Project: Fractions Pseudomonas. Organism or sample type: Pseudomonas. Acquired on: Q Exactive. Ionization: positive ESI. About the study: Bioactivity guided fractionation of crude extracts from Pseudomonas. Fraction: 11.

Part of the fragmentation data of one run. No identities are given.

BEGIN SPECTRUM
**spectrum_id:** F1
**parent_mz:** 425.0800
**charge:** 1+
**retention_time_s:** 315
248.9982 : 82
276.9925 : 647
379.0760 : 37
393.0735 : 107
425.0815 : 999
END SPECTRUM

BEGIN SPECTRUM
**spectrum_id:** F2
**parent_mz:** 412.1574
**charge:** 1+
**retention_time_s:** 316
131.0853 : 574
132.0888 : 380
159.0808 : 115
160.0835 : 90
163.0212 : 90
178.0326 : 97
190.0324 : 71
205.0429 : 239
215.0995 : 70
215.8266 : 62
282.0573 : 999
292.9956 : 216
299.0609 : 78
300.0685 : 112
310.0895 : 110
371.1618 : 55
372.9932 : 57
376.0300 : 231
412.1540 : 230
END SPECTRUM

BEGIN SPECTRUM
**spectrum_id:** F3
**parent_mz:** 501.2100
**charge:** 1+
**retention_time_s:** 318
216.0456 : 7
236.9979 : 15
248.9975 : 18
250.0054 : 60
255.0679 : 24
263.0133 : 130
269.0843 : 7
276.0206 : 30
305.0597 : 10
311.1296 : 18
312.1378 : 7
313.1463 : 13
319.0760 : 8
347.1074 : 118
348.1148 : 11
359.0347 : 17
366.1140 : 6
367.1204 : 44
402.0890 : 33
423.2193 : 8
465.2298 : 176
501.2063 : 999
END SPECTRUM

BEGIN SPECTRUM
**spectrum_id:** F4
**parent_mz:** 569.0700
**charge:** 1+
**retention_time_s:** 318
189.0910 : 144
235.0963 : 56
251.0135 : 312
273.1841 : 144
289.0292 : 50
302.0359 : 74
304.0346 : 60
317.0605 : 979
319.0574 : 999
319.1892 : 47
509.1773 : 122
569.0624 : 404
END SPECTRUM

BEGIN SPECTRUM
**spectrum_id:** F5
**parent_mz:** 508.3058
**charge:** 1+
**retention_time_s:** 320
119.0492 : 55
131.0490 : 159
159.0442 : 41
169.0646 : 32
197.0598 : 31
247.1323 : 31
289.0878 : 52
289.1790 : 260
327.1945 : 40
331.1328 : 104
349.1436 : 56
373.1759 : 63
373.2195 : 60
387.2311 : 90
391.2307 : 99
415.2261 : 213
433.2368 : 999
END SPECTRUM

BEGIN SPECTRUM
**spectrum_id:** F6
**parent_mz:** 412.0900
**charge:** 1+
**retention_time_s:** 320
131.0853 : 47
161.0961 : 58
162.0990 : 38
186.2211 : 40
252.0008 : 48
265.0108 : 44
266.0131 : 60
353.0358 : 78
364.0322 : 53
365.0374 : 182
379.0527 : 66
394.0763 : 999
394.3643 : 74
412.0883 : 115
END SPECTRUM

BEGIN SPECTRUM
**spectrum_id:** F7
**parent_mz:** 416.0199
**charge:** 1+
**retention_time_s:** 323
120.0445 : 33
143.0856 : 37
161.0960 : 81
162.0994 : 76
178.0320 : 999
180.0272 : 68
190.0319 : 261
208.0424 : 136
236.9980 : 78
238.9948 : 825
398.1783 : 166
END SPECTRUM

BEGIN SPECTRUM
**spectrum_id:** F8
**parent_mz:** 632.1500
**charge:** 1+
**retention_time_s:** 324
304.9695 : 527
390.0458 : 42
424.0068 : 999
425.0148 : 304
632.1498 : 73
END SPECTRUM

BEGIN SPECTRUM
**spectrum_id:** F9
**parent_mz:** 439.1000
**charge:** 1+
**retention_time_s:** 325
85.0648 : 10
143.0856 : 14
167.1429 : 16
187.1112 : 10
189.0908 : 10
250.0047 : 31
251.0130 : 18
255.0075 : 56
289.0517 : 22
324.0210 : 301
325.0285 : 29
326.0366 : 16
351.0448 : 11
379.0779 : 12
407.0705 : 72
421.0869 : 31
421.1455 : 25
439.0972 : 999
END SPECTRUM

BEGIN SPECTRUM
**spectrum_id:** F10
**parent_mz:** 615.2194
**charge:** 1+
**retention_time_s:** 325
176.0161 : 41
222.0219 : 999
259.0547 : 39
287.0477 : 165
305.0580 : 429
311.0937 : 43
366.2094 : 205
550.0502 : 30
615.2202 : 101
END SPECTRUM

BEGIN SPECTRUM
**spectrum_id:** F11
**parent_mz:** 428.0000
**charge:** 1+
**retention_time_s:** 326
143.0847 : 10
171.9467 : 11
272.9879 : 17
308.9635 : 13
309.2780 : 101
314.0379 : 12
324.3273 : 11
325.0331 : 11
325.3295 : 77
329.0634 : 13
357.0591 : 37
392.0251 : 128
396.1185 : 41
400.9917 : 19
404.3734 : 9
428.0020 : 999
END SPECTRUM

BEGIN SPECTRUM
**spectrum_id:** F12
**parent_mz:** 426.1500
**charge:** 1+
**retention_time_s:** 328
89.0597 : 61
120.0447 : 41
134.0599 : 48
137.0053 : 123
190.0319 : 999
258.0691 : 441
270.0572 : 52
282.0579 : 66
298.0521 : 50
308.0732 : 39
310.0527 : 39
320.0752 : 35
324.0696 : 93
366.1512 : 95
366.1970 : 71
376.1361 : 182
380.1685 : 128
394.1492 : 144
408.1620 : 390
411.1460 : 34
426.1466 : 993
END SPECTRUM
